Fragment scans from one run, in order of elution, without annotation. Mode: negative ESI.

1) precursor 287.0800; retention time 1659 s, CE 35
122.930 (5), 124.927 (100), 136.973 (6), 179.053 (3), 212.188 (2), 219.250 (7), 220.850 (3), 225.015 (3), 240.971 (9), 243.952 (3), 249.782 (3), 268.934 (5)

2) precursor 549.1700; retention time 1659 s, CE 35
281.331 (10), 296.293 (7), 341.105 (9), 372.937 (4), 425.083 (5), 442.841 (7), 445.471 (9), 457.209 (5), 484.700 (4), 491.123 (10), 502.935 (100), 503.543 (12), 504.279 (4), 505.034 (12), 512.849 (19), 526.730 (5), 530.694 (49), 531.369 (6)

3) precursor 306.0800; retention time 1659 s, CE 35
128.101 (8), 142.934 (6), 159.981 (6), 170.997 (5), 177.049 (3), 209.809 (7), 212.881 (7), 228.147 (10), 237.961 (2), 248.774 (2), 254.042 (62), 259.950 (2), 262.089 (8), 263.106 (2), 269.989 (16), 272.201 (100), 288.069 (62)

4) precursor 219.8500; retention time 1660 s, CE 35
79.915 (3), 87.904 (60), 88.904 (26), 147.038 (5), 162.030 (3), 172.892 (33), 175.107 (21), 176.045 (8), 177.802 (3), 185.110 (6), 185.995 (7), 187.200 (5), 188.013 (5), 189.210 (8), 190.014 (17), 191.155 (6), 200.169 (7), 201.840 (100)

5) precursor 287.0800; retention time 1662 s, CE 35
123.114 (2), 124.925 (100), 137.024 (8), 166.852 (7), 219.076 (3), 225.188 (2), 240.929 (4), 243.042 (5), 269.236 (4)

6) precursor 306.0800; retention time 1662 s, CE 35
128.010 (16), 143.073 (6), 160.005 (4), 163.065 (5), 177.023 (15), 179.128 (10), 203.126 (6), 210.157 (3), 213.205 (3), 216.966 (4), 228.110 (6), 254.164 (96), 260.156 (7), 262.226 (15), 270.133 (6), 272.185 (100), 288.066 (76)

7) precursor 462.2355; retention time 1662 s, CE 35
152.919 (57), 154.084 (30), 193.167 (32), 218.211 (11), 244.214 (5), 250.116 (29), 251.254 (9), 296.252 (10), 327.314 (16), 334.391 (14), 390.310 (40), 391.311 (12), 417.029 (55), 419.400 (21), 426.992 (6), 439.683 (9), 441.730 (45), 445.102 (100)

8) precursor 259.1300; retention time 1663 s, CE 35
96.906 (2), 128.022 (6), 130.165 (5), 215.049 (3), 241.209 (100)

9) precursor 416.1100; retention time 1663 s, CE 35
254.264 (2), 304.122 (3), 306.045 (100), 398.223 (7)

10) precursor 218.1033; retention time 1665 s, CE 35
87.903 (100), 146.068 (11), 174.141 (3), 187.076 (5), 188.121 (4)

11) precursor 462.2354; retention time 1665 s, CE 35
134.964 (7), 152.950 (100), 165.095 (14), 193.074 (62), 194.056 (10), 205.067 (8), 211.057 (10), 231.982 (7), 242.083 (9), 250.023 (19), 264.274 (9), 316.238 (5), 367.101 (6), 372.105 (7), 404.179 (6), 417.252 (11), 418.106 (11), 444.195 (47)

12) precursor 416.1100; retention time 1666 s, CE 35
272.058 (3), 288.166 (3), 306.216 (100), 328.057 (2), 356.087 (2), 398.174 (4)

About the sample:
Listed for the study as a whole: food metagenome, blank sample
Instrument: LTQ-FT (Thermo Fisher Scientific)
This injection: food: Pork sausage Vienna; organism: food metagenome
Data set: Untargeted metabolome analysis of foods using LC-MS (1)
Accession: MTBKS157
